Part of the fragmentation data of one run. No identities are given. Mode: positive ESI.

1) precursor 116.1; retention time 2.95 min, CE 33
ProductMz: 69.9, 83.9, 96.8, 116.0
intensity: 3, 100, 5, 83

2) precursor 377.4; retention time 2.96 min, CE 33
ProductMz: 243.1, 244.1, 359.2, 360.2
intensity: 100, 15, 17, 3

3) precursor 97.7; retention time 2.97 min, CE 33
ProductMz: 55.0, 69.0, 98.0
intensity: 1, 1, 100

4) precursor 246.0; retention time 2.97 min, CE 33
ProductMz: 199.0, 199.9, 201.0, 228.9
intensity: 12, 100, 6, 11

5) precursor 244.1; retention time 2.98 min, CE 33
ProductMz: 198.0, 199.0, 227.0
intensity: 100, 7, 12

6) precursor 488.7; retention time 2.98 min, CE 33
ProductMz: 198.0, 200.0, 244.1, 245.2, 246.0
intensity: 17, 11, 100, 23, 45

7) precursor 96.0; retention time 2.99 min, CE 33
ProductMz: 94.9, 95.9
intensity: 59, 100

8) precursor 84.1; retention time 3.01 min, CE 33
ProductMz: 83.9
intensity: 100

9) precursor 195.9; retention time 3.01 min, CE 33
ProductMz: 150.0, 163.9, 177.2, 178.0, 181.9
intensity: 5, 100, 8, 71, 4

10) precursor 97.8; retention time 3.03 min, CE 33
ProductMz: 54.9, 68.9, 97.9
intensity: 1, 1, 100

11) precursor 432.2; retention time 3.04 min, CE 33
ProductMz: 216.2, 234.1, 252.1, 269.3, 270.2, 414.3, 415.2
intensity: 4, 26, 21, 3, 21, 5, 100

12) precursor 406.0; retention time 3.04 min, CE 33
ProductMz: 151.0, 167.1, 209.1, 227.1, 374.3, 375.3, 388.5, 389.2
intensity: 5, 5, 100, 34, 97, 5, 3, 5

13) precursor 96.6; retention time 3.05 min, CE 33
ProductMz: 95.9, 96.8
intensity: 88, 100

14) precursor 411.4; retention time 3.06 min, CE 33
ProductMz: 185.1, 201.1, 203.1, 204.1, 231.3, 233.3, 249.2, 250.1, 291.3, 321.3, 327.4, 328.4, 351.3, 353.3, 354.3, 355.2, 356.4, 366.4, 367.4, 393.3, 394.4, 401.2
intensity: 9, 29, 80, 5, 11, 6, 63, 7, 6, 9, 50, 9, 6, 11, 5, 100, 12, 11, 6, 69, 17, 4

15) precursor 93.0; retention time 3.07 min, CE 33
ProductMz: 60.0, 60.9, 73.8, 75.0, 92.9
intensity: 1, 3, 2, 1, 100

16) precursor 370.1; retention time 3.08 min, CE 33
ProductMz: 159.0, 177.1, 327.7, 335.2, 351.7, 352.9
intensity: 3, 18, 3, 100, 4, 51

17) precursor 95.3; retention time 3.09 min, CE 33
ProductMz: 67.0, 94.9
intensity: 1, 100

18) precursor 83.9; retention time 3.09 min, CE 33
ProductMz: 83.9
intensity: 100

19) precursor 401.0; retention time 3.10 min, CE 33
ProductMz: 122.1, 162.8, 174.0, 190.0, 239.4, 250.4, 251.0, 259.1, 295.1, 351.2, 351.9, 365.3, 382.4, 383.4, 384.3
intensity: 5, 5, 23, 45, 4, 6, 22, 4, 14, 21, 100, 3, 7, 13, 4

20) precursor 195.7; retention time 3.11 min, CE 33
ProductMz: 163.2, 164.1, 177.0, 178.0, 181.7
intensity: 12, 100, 5, 5, 4

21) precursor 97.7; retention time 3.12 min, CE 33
ProductMz: 68.9, 69.9, 81.0, 94.9, 97.8
intensity: 1, 1, 1, 1, 100

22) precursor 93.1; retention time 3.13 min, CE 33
ProductMz: 60.6, 81.1, 92.8
intensity: 1, 1, 100

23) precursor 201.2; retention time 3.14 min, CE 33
ProductMz: 184.1, 185.1
intensity: 100, 5

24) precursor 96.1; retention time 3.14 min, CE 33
ProductMz: 95.0, 95.9
intensity: 82, 100

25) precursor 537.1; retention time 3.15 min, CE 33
ProductMz: 301.3, 343.1, 357.2, 375.2, 505.2, 518.6, 519.2
intensity: 4, 38, 23, 55, 4, 12, 100

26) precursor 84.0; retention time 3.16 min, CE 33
ProductMz: 83.8
intensity: 100

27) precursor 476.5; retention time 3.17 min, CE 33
ProductMz: 459.4, 460.6
intensity: 100, 6

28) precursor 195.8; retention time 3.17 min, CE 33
ProductMz: 163.2, 163.9, 177.1, 178.0, 181.6
intensity: 13, 100, 4, 5, 5

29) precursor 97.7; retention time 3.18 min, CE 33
ProductMz: 68.9, 97.9
intensity: 2, 100

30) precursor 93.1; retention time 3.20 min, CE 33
ProductMz: 74.0, 74.8, 91.4, 93.0
intensity: 1, 1, 4, 100

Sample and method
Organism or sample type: Nicotiana tabacum
Method: LC-MS positive ion mode, Thermo LTQ
Material: leaf
Strain: White Burley
Title: M-CMV infected Nicotiana tabacum
Repository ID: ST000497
